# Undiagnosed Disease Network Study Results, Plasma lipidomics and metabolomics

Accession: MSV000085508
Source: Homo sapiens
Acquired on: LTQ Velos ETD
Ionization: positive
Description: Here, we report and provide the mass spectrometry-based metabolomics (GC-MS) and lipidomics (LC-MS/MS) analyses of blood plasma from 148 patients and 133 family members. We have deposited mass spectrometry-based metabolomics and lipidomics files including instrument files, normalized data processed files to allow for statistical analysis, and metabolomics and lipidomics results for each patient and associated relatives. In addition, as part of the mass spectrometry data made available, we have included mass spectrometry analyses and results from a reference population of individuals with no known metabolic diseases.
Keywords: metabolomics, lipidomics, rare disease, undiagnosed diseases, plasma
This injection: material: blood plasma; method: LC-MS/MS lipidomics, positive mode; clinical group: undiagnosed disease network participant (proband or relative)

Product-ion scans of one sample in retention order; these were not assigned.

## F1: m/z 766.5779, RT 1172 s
183.991 999
480.298 31
526.278 108
625.429 638
722.415 14

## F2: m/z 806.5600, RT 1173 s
146.982 438
184.073 40
491.254 27
601.519 244
623.501 999
747.493 619
806.567 383

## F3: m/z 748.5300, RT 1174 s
184.049 50
266.270 47
364.245 999
385.244 409
508.282 11
607.500 31
623.517 29
624.486 35
730.488 148

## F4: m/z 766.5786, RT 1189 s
183.971 185
264.223 11
341.192 12
526.295 22
586.474 22
625.413 999
705.506 24
706.429 247
707.392 154
722.423 14

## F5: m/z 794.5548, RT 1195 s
104.107 11
125.000 41
146.982 133
184.073 999
185.077 20
589.520 60
590.523 12
611.501 106
612.505 22
735.495 29

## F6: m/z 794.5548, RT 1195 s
183.975 371
611.448 225
735.379 999
735.990 25

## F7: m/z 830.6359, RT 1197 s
146.982 270
184.073 999
185.077 62
513.859 53
529.344 52
600.737 52
646.558 88
647.431 271
647.566 505
771.561 78

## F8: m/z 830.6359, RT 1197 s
183.945 51
504.208 68
647.409 318
770.524 92
771.438 999
772.504 340
790.553 36
791.584 40
794.545 57
795.596 52

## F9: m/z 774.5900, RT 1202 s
184.007 999
185.018 216
186.018 84
292.316 18
385.237 283
390.258 923
649.478 54
650.485 148
715.598 37
756.502 127

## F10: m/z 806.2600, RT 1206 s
146.982 27
163.060 36
184.073 154
223.064 28
237.079 999
238.080 276
239.076 270
311.098 57
313.096 26
623.503 55

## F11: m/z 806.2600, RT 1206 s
184.033 15
237.060 147
238.088 50
239.084 51
311.077 14
535.113 23
623.544 32
747.459 115
755.581 42
757.072 999

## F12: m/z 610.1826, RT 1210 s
149.045 189
221.084 367
239.095 103
266.999 153
281.051 236
285.010 271
299.062 155
355.070 999
400.985 193
415.037 114

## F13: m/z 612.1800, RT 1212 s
221.043 35
281.054 48
283.048 36
355.051 611
356.055 425
357.040 999
371.132 27
373.109 47
579.043 74
594.902 40

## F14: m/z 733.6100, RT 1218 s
125.000 31
184.073 999
185.077 246
186.078 104

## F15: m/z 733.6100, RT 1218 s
183.993 999
184.998 247
186.011 98
609.616 20
715.568 159

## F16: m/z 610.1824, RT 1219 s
149.045 146
221.084 311
239.095 91
266.999 108
281.051 208
285.009 207
299.061 131
355.069 999
400.984 161
415.036 106

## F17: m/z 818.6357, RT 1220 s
184.073 108
478.162 27
504.341 35
549.342 14
551.255 18
635.549 25
677.158 34
758.539 28
759.549 240
760.529 999

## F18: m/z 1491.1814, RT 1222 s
713.448 26
731.474 563
745.586 30
760.480 862
774.587 99
863.602 20
884.459 19
914.632 10
943.474 999

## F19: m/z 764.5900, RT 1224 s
104.107 10
125.000 37
127.004 14
184.073 999
185.077 420
186.078 458
187.081 102
504.341 12
764.600 12

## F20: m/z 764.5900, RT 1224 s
183.993 999
185.018 596
186.013 636
187.036 151
188.096 42
504.233 17
577.546 21
623.790 48
636.889 41
735.628 39

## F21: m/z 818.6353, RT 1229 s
183.990 107
504.384 32
506.614 18
552.348 18
577.756 12
633.696 11
677.540 20
759.553 142
760.580 999
801.805 15

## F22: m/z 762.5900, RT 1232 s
184.034 999
185.042 258
186.008 114
378.315 18
497.347 20

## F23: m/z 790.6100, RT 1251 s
104.107 11
125.000 42
127.004 12
184.073 999
185.077 425
186.078 447
187.081 96
188.082 12

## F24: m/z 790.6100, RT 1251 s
184.029 999
185.026 464
186.044 428
187.062 114
188.145 19
526.524 13
527.453 18
528.466 16

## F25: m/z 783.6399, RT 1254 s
183.939 999
184.970 29
457.120 14
496.359 10
599.834 27
600.771 28
724.478 225
765.411 161
766.044 15

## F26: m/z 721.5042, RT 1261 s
184.010 999
189.157 40
277.190 39
280.235 239
298.149 39
532.635 86
596.558 64
597.622 41
661.571 69
703.953 65

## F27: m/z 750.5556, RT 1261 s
146.982 999
184.073 645
185.077 115
359.262 50
361.272 66
387.288 157
603.538 93
604.538 263
625.512 136
626.519 369

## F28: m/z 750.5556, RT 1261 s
184.044 123
364.289 134
387.288 41
390.274 139
392.370 77
603.627 43
604.661 44
625.556 999
626.531 993
663.485 80

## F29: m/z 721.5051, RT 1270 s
125.000 28
184.073 999
185.077 226
186.078 123

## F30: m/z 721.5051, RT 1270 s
183.984 999
184.956 358
186.017 183
479.281 64
480.396 43
482.345 21
596.419 49
597.423 84
661.419 27
703.812 31

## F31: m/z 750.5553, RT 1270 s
184.022 716
185.078 189
361.258 104
364.210 118
390.282 454
603.650 186
609.543 149
625.587 191
626.542 999
707.568 246

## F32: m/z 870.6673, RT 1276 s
184.135 34
550.319 12
687.559 11
810.522 30
811.555 164
812.557 999
834.754 18
835.537 12
852.856 12

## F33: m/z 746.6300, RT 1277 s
184.034 999
185.037 172
186.003 32
505.389 14
506.416 14
603.544 74
604.516 84
605.546 685
728.612 106

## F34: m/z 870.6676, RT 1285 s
490.450 37
563.574 32
685.614 71
687.538 39
810.596 65
811.549 362
812.611 999
834.438 29
851.559 62
852.581 62

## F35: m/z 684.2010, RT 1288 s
149.045 284
221.084 465
225.043 254
281.051 184
285.010 148
341.018 999
355.070 664
359.029 661
400.984 159
429.089 410

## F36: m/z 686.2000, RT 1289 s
149.045 546
221.084 662
341.018 999
342.018 528
343.016 977
355.070 598
357.068 647
359.029 651
361.026 701
431.087 519

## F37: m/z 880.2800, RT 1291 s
149.044 14
163.060 43
207.068 22
223.064 38
237.079 999
238.080 264
239.076 252
311.098 55
312.098 21
313.096 24

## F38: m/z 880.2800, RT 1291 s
237.009 150
238.097 56
239.002 44
311.065 18
311.984 15
608.295 17
609.071 41
829.351 18
830.463 242
831.142 999

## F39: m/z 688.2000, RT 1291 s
149.045 450
221.085 409
223.080 332
342.018 335
343.015 999
344.015 423
345.013 425
357.067 530
361.026 671
363.024 312

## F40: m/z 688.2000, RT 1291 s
342.959 192
356.139 78
357.028 216
358.084 93
358.991 106
429.026 155
430.028 268
431.015 999
432.007 587
433.006 946

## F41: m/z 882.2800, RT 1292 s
163.061 53
223.064 40
237.079 999
238.080 425
239.076 509
240.077 91
241.072 29
311.099 55
312.100 33
313.095 44

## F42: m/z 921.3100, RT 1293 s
590.446 88
640.452 92
644.776 75
835.646 999
836.664 388
860.573 93
861.582 217
862.555 95
903.762 116
904.740 86

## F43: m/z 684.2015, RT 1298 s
149.045 292
221.084 454
225.043 266
281.051 173
285.010 166
341.017 999
355.070 646
359.028 715
400.984 170
429.088 422

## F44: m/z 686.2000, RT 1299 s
149.045 486
221.084 705
341.017 956
342.018 442
343.015 999
355.069 512
357.067 682
359.029 564
361.026 734
431.086 584

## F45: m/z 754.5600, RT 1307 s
295.253 26
361.234 158
362.214 263
363.205 152
392.232 647
393.228 999
394.215 519
613.451 33
735.556 38
736.491 260

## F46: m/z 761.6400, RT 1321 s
183.997 999
185.027 320
186.010 138
742.606 21
743.591 219

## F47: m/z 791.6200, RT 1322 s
125.000 34
184.073 999
185.077 292
186.078 183
187.081 18

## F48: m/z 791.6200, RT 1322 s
184.024 999
185.002 294
186.001 152
187.023 13
732.553 15
762.129 43

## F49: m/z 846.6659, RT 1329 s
530.311 27
661.709 389
663.671 44
705.701 23
786.762 34
787.593 547
788.596 999
807.744 29
816.674 73
817.521 22

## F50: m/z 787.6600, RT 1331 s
183.981 999
184.972 241
186.019 107
769.615 233

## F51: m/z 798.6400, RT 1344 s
183.970 999
615.520 33
655.544 56
656.503 212
657.483 707
737.551 23
738.500 148
739.442 201
755.449 29
769.567 24

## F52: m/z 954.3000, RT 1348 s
163.060 42
207.069 28
223.064 57
225.045 20
237.079 999
238.080 244
239.076 200
311.098 47
312.098 17
313.095 18

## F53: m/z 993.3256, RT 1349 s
783.736 256
809.413 233
823.676 273
879.658 355
908.481 238
934.666 339
962.565 225
975.098 700
975.850 999
976.643 367

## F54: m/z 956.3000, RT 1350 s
163.060 41
207.068 29
223.064 50
237.079 999
238.080 423
239.076 478
240.078 92
311.097 40
312.098 29
313.094 29

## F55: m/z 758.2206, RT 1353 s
147.066 184
149.045 646
221.085 499
225.043 295
281.051 999
299.062 643
341.018 710
355.070 419
359.029 502
415.037 526

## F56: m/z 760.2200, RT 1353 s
149.045 659
184.073 999
221.084 516
281.051 960
283.048 435
299.062 625
341.018 498
355.070 393
415.037 393
417.035 566

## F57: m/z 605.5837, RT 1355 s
299.170 891
300.108 47
345.283 53
346.263 788
568.507 13
569.577 49
570.473 999
587.555 95
588.457 995

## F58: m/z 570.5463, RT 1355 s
135.002 97
137.111 60
149.044 78
225.129 502
254.235 264
271.289 114
272.248 999
299.205 463
328.295 171
496.441 85

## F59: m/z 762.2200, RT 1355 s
149.045 104
184.073 999
221.085 58
281.051 88
282.051 58
283.048 99
301.059 67
343.016 78
417.034 64
638.585 193

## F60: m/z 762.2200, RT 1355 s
184.027 608
281.049 280
282.087 166
283.094 353
431.067 197
433.076 134
505.110 298
506.068 179
507.084 356
638.567 999

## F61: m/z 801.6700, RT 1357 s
183.983 999
184.971 225
186.025 73
606.470 10
759.422 37
781.965 12
782.671 54
783.612 256

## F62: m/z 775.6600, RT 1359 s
184.018 999
185.019 298
186.022 94
650.600 13
651.574 32
756.729 57
757.619 159

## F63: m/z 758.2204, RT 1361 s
149.045 583
221.084 480
225.043 280
281.051 999
299.062 650
341.018 719
355.070 500
359.029 495
415.037 581
429.089 199

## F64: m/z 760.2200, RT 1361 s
149.045 602
184.073 999
221.084 383
281.051 668
282.051 274
283.048 279
299.061 371
341.017 339
343.016 292
417.035 274

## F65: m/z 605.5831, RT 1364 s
264.228 85
265.233 90
299.242 732
346.304 745
569.512 85
570.530 952
575.623 49
586.553 55
587.638 341
588.519 999

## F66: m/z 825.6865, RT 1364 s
184.007 999
185.050 20
642.524 31
765.482 78
766.496 211
795.816 23
807.614 231

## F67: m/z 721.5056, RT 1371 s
95.086 183
184.073 999
229.777 151
330.194 155
440.289 150
472.147 146
566.515 182
599.902 152
642.972 151
671.476 151

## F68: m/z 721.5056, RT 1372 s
183.998 313
591.432 262
596.599 314
597.501 585
661.433 999
662.434 259
665.262 241
702.469 271
703.611 901
704.564 364

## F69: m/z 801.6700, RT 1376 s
184.013 999
185.009 175
186.056 48
782.678 76
783.669 139

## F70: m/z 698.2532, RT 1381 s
147.066 150
149.045 480
207.032 244
221.084 999
225.043 637
239.095 299
281.051 416
295.103 266
299.062 283
369.122 103

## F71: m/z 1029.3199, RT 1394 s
163.059 38
223.064 51
237.079 999
238.079 380
239.076 239
240.079 55
281.051 42
311.097 48
312.096 38
804.109 32

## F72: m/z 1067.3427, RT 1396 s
601.405 14
955.267 45
956.532 255
1011.476 266
1012.499 999
1013.466 15
1014.167 18
1015.876 15
1027.598 19
1050.853 36

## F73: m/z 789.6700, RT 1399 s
184.042 999
185.046 217
185.991 68
770.564 47
771.629 221

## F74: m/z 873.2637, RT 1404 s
689.398 83
812.293 134
813.567 999
814.602 618
826.682 84
827.729 81
835.560 79
843.723 258
854.740 453
855.744 167

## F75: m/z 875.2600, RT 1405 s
691.546 64
692.601 670
814.908 259
815.638 999
816.573 485
835.685 363
836.801 268
844.840 70
856.793 130
857.738 87

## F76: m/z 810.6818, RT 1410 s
125.000 29
146.982 221
184.073 723
587.594 33
605.608 32
626.583 562
627.587 999
750.576 186
751.581 388
810.670 114

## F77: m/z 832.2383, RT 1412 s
149.045 311
184.073 189
221.084 459
281.051 465
285.010 198
299.061 313
341.018 267
355.070 999
359.029 193
415.037 269

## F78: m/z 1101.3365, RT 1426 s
163.060 39
207.031 24
207.069 36
223.064 79
225.044 27
237.079 999
238.080 206
239.076 145
299.059 21
311.098 55

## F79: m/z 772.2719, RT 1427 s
147.066 138
149.045 479
207.032 215
221.084 999
225.043 571
239.095 296
281.051 382
295.103 186
299.061 257
355.070 97

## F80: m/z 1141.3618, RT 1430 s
498.292 751
581.661 527
765.560 531
808.554 680
830.505 999
837.459 541
980.713 576
1028.725 913
1081.753 706
1096.036 693

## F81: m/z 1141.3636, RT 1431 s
498.393 478
574.546 307
821.285 999
900.726 570
924.442 296
980.560 448
1052.868 495
1056.044 535
1123.090 449
1123.894 555

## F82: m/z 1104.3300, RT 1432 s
163.060 36
207.070 54
223.063 90
237.079 999
238.080 344
239.076 383
240.078 54
281.051 26
311.098 40
313.096 38

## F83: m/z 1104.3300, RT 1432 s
236.962 35
238.029 15
239.046 17
313.100 18
831.189 19
833.078 37
1053.247 23
1054.435 241
1055.164 999
1055.805 14

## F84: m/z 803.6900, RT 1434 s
184.030 999
185.046 152
186.049 29
784.731 66
785.736 126

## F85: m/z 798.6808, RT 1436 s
600.641 13
618.542 240
636.552 53
739.016 18
739.658 44
780.600 999
781.528 13

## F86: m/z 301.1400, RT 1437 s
123.032 59
153.055 61
170.961 137
183.069 72
240.276 446
241.014 57
245.099 79
259.092 106
283.259 153
301.143 999

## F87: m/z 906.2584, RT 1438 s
149.045 442
184.073 291
221.084 710
225.043 361
281.051 536
299.062 360
341.018 821
355.070 999
359.029 567
429.089 336

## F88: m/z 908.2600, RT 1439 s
149.045 743
221.084 979
225.043 537
281.051 668
341.017 807
343.015 431
355.070 999
356.070 431
357.067 503
359.028 551

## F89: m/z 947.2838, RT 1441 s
371.432 520
506.911 408
574.576 398
575.456 404
740.601 441
828.802 417
889.410 530
911.638 858
928.725 999
929.511 516

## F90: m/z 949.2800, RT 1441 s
563.665 384
803.928 358
837.533 435
863.788 334
864.578 342
889.674 506
912.697 551
930.632 455
932.068 932
932.769 999

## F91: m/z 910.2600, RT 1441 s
149.045 751
221.084 970
225.043 523
341.018 636
343.015 749
355.070 727
356.070 559
357.067 999
359.029 488
361.026 499

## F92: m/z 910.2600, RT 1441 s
342.976 244
355.009 315
356.094 228
357.110 513
358.166 220
429.014 414
430.032 568
431.023 999
432.024 493
432.985 371

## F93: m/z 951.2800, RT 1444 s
478.205 356
548.463 774
823.778 217
837.731 258
865.746 507
866.612 999
891.581 370
892.660 233
911.579 319
933.663 664

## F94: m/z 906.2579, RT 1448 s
149.045 408
184.073 999
221.084 651
225.043 328
281.051 478
299.061 304
341.018 729
355.070 907
359.028 520
429.088 287

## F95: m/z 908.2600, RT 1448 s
149.045 678
184.073 401
221.084 999
225.043 486
281.051 495
341.017 663
343.016 399
355.070 898
357.068 512
359.028 494

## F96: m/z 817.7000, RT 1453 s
184.008 999
185.019 260
186.007 92
799.615 283

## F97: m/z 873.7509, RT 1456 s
104.106 117
184.073 999
185.077 143
309.279 96
556.344 197
594.280 143
595.284 148
651.588 67
654.615 124
703.769 70

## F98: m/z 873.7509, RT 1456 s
635.334 207
813.757 342
814.539 304
815.540 257
837.600 529
838.495 247
843.580 202
855.075 395
855.730 999
856.599 317

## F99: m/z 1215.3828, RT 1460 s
654.677 347
837.680 999
867.824 284
883.891 220
951.794 234
1073.862 271
1084.080 261
1155.384 316
1165.576 889
1197.964 982

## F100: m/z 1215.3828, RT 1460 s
837.626 509
850.907 696
866.669 999
941.934 431
956.814 486
1033.821 385
1042.926 390
1154.921 450
1155.854 444
1179.717 633
